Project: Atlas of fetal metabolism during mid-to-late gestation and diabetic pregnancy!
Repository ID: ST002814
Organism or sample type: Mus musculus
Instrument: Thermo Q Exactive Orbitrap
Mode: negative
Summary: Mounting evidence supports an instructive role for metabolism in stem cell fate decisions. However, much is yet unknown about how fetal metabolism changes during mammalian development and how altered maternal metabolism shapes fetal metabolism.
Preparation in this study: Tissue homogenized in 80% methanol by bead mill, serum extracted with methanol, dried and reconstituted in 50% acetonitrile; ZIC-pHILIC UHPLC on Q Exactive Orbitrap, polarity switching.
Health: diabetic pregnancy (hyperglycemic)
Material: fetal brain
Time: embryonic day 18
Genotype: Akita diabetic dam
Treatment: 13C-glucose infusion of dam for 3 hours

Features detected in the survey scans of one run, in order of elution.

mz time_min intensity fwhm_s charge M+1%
269.090 8.78 3.2e4 19 - -
233.077 8.84 1.4e5 19 - -
146.016 8.84 1.2e5 12 - -
488.057 8.84 1.1e5 16 - -
147.019 8.84 1.1e5 12 - -
260.088 8.84 8.4e4 28 - -
295.965 8.84 5.7e4 12 - -
172.024 8.84 4.8e4 31 - -
102.026 8.84 4.3e4 16 - -
164.954 8.84 2.8e4 47 - -
492.117 8.84 2.4e4 13 - -
118.997 8.84 2.1e4 22 - -
95.960 8.84 2.0e4 13 - -
223.045 8.84 1.8e4 13 - -
177.966 8.84 1.7e4 13 - -
219.061 8.89 2.1e5 12 - -
167.996 8.89 1.8e5 16 - -
407.106 8.89 1.8e5 12 - -
246.072 8.89 1.3e5 15 - -
139.996 8.89 1.1e5 19 - -
303.094 8.89 1.1e5 12 - -
201.051 8.89 9.6e4 12 - -
163.023 8.89 8.5e4 43 - -
276.083 8.89 5.8e4 16 - -
254.053 8.89 4.5e4 22 - -
274.140 8.89 4.4e4 25 - -
207.044 8.89 3.7e4 12 - -
129.037 8.89 2.4e4 77 - -
319.036 8.94 2.4e5 12 - -
366.108 8.94 2.3e5 12 - -
219.977 8.94 2.1e5 25 - -
618.002 8.94 1.8e5 9 - -
259.970 8.94 1.8e5 15 - -
297.955 8.94 1.7e5 12 - -
240.017 8.94 1.6e5 19 - -
400.988 8.94 1.4e5 12 - -
520.025 8.94 1.3e5 12 - -
379.068 8.94 1.1e5 15 - -
252.923 8.94 1.0e5 12 - -
503.160 8.94 1.0e5 25 - -
396.081 8.94 8.1e4 15 - -
342.056 8.94 7.5e4 12 - -
270.985 8.94 6.7e4 12 - -
231.026 8.94 6.2e4 16 - -
232.021 8.94 6.1e4 12 - -
96.963 8.94 5.3e4 34 - -
210.007 8.94 4.9e4 12 - -
291.012 8.99 2.1e5 15 - -
523.997 8.99 2.1e5 18 - -
355.009 8.99 2.0e5 18 - -
445.016 8.99 1.8e5 12 - -
394.066 8.99 1.5e5 31 - -
715.979 8.99 1.5e5 12 - -
476.983 8.99 1.4e5 12 - -
103.002 8.99 1.1e5 25 - -
420.020 8.99 1.0e5 12 - -
336.069 8.99 8.4e4 18 - -
400.040 8.99 7.6e4 18 - -
268.983 8.99 7.6e4 15 - -
318.988 8.99 5.9e4 18 - -
96.981 8.99 5.8e4 9 - -
362.995 8.99 5.5e4 31 - -
277.153 8.99 5.4e4 15 - -
435.053 8.99 5.4e4 15 - -
300.978 8.99 5.3e4 15 - -
596.942 8.99 4.8e4 12 - -
440.033 8.99 4.4e4 15 - -
194.996 8.99 3.8e4 15 - -
185.027 8.99 3.6e4 78 - -
325.183 8.99 3.2e4 47 - -
78.976 8.99 3.2e4 28 - -
268.049 8.99 2.9e4 15 - -
194.953 9.04 2.3e5 19 - -
194.972 9.04 2.2e5 22 - -
357.946 9.04 2.0e5 18 - -
672.936 9.04 2.0e5 12 - -
574.960 9.04 1.9e5 12 - -
179.083 9.04 1.8e5 19 - -
178.939 9.04 1.6e5 19 - -
431.035 9.04 1.5e5 12 - -
132.995 9.04 1.5e5 9 - -
220.883 9.04 1.4e5 15 - -
179.061 9.04 1.4e5 25 - -
194.957 9.04 1.3e5 19 - -
455.924 9.04 1.2e5 19 - -
398.954 9.04 1.2e5 19 - -
272.923 9.04 1.1e5 28 - -
176.909 9.04 1.1e5 22 - -
179.065 9.04 1.0e5 15 - -
256.909 9.04 9.9e4 22 - -
176.927 9.04 9.6e4 12 - -
239.076 9.04 9.0e4 19 - -
694.919 9.04 8.6e4 15 - -
176.941 9.04 7.7e4 25 - -
553.900 9.04 7.3e4 15 - -
179.068 9.04 5.8e4 22 - -
256.917 9.04 5.5e4 15 - -
502.029 9.04 4.8e4 22 - -
159.028 9.04 4.7e4 15 - -
273.001 9.04 4.1e4 19 - -
375.009 9.04 3.9e4 12 - -
78.950 9.04 3.7e4 25 - -
98.972 9.09 2.1e5 22 - -
299.014 9.09 2.1e5 31 - -
96.942 9.09 1.7e5 15 - -
96.971 9.09 1.7e5 22 - -
238.893 9.09 1.5e5 15 - -
140.916 9.09 1.5e5 19 - -
263.035 9.09 1.3e5 25 - -
135.944 9.09 1.3e5 22 - -
201.037 9.09 9.3e4 31 - -
125.023 9.09 9.2e4 25 - -
264.039 9.09 8.6e4 25 - -
96.955 9.09 8.5e4 18 - -
629.894 9.09 8.3e4 18 - -
261.037 9.09 8.1e4 15 - -
225.061 9.09 7.6e4 22 - -
382.994 9.09 6.5e4 12 - -
651.876 9.09 6.4e4 12 - -
141.018 9.09 5.7e4 31 - -
135.036 9.09 5.5e4 22 - -
206.066 9.09 5.4e4 19 - -
122.905 9.09 5.4e4 15 - -
277.085 9.09 5.3e4 12 - -
235.013 9.09 5.0e4 25 - -
219.035 9.09 4.8e4 22 - -
311.168 9.09 4.1e4 31 - -
245.027 9.09 3.7e4 18 - -
78.965 9.09 3.4e4 22 - -
276.908 9.09 3.2e4 12 - -
221.983 9.09 3.0e4 28 - -
132.971 9.14 2.2e5 12 - -
96.993 9.14 2.2e5 34 - -
179.118 9.14 2.1e5 28 - -
414.845 9.14 2.1e5 22 - -
170.996 9.14 2.0e5 79 - -
320.066 9.14 1.9e5 18 - -
560.138 9.14 1.6e5 18 - -
432.855 9.14 1.4e5 22 - -
488.876 9.14 1.4e5 18 - -
133.017 9.14 1.4e5 25 - -
255.912 9.14 1.1e5 25 - -
292.868 9.14 1.0e5 18 - -
396.990 9.14 9.6e4 28 - -
510.859 9.14 9.5e4 22 - -
132.991 9.14 7.8e4 12 - -
134.032 9.14 7.6e4 22 - -
496.930 9.14 7.5e4 22 - -
280.012 9.14 7.1e4 25 - -
203.066 9.14 6.8e4 22 - -
398.885 9.14 6.8e4 16 - -
293.054 9.14 6.8e4 15 - -
133.974 9.14 6.3e4 13 - -
225.984 9.14 6.1e4 18 - -
457.985 9.14 6.0e4 22 - -
137.939 9.14 4.8e4 28 - -
392.903 9.14 4.3e4 12 - -
135.033 9.14 4.1e4 50 - -
139.006 9.14 3.8e4 34 - -
184.989 9.14 3.5e4 67 - -
275.021 9.20 2.3e5 13 - -
238.976 9.20 2.3e5 19 - -
266.967 9.20 2.3e5 16 - -
71.012 9.20 2.0e5 22 - -
276.024 9.20 1.4e5 13 - -
543.028 9.20 1.3e5 19 - -
182.936 9.20 1.3e5 44 - -
171.999 9.20 1.2e5 16 - -
231.993 9.20 1.2e5 19 - -
610.797 9.20 9.8e4 19 - -
118.012 9.20 8.8e4 22 - -
738.982 9.20 8.6e4 13 - -
232.997 9.20 8.2e4 19 - -
137.024 9.20 7.8e4 28 - -
641.005 9.20 7.5e4 16 - -
552.951 9.20 6.9e4 19 - -
239.979 9.20 6.8e4 9 - -
196.894 9.20 6.2e4 28 - -
312.977 9.20 5.6e4 22 - -
105.018 9.20 5.6e4 44 - -
274.024 9.20 5.4e4 13 - -
460.995 9.20 5.4e4 19 - -
184.933 9.20 4.5e4 44 - -
364.943 9.20 4.0e4 18 - -
410.953 9.20 3.9e4 16 - -
72.992 9.20 3.8e4 28 - -
261.007 9.20 3.8e4 22 - -
475.028 9.20 3.3e4 25 - -
458.851 9.20 2.7e4 13 - -
132.973 9.25 2.3e5 13 - -
484.985 9.25 2.0e5 16 1 28
293.046 9.25 1.8e5 19 - -
390.019 9.25 1.7e5 16 - -
391.022 9.25 1.0e5 16 - -
183.028 9.25 1.0e5 44 - -
96.943 9.25 9.8e4 9 - -
316.953 9.25 8.9e4 22 - -
349.021 9.25 8.0e4 22 1 36
182.899 9.25 7.6e4 16 - -
394.845 9.25 7.0e4 25 - -
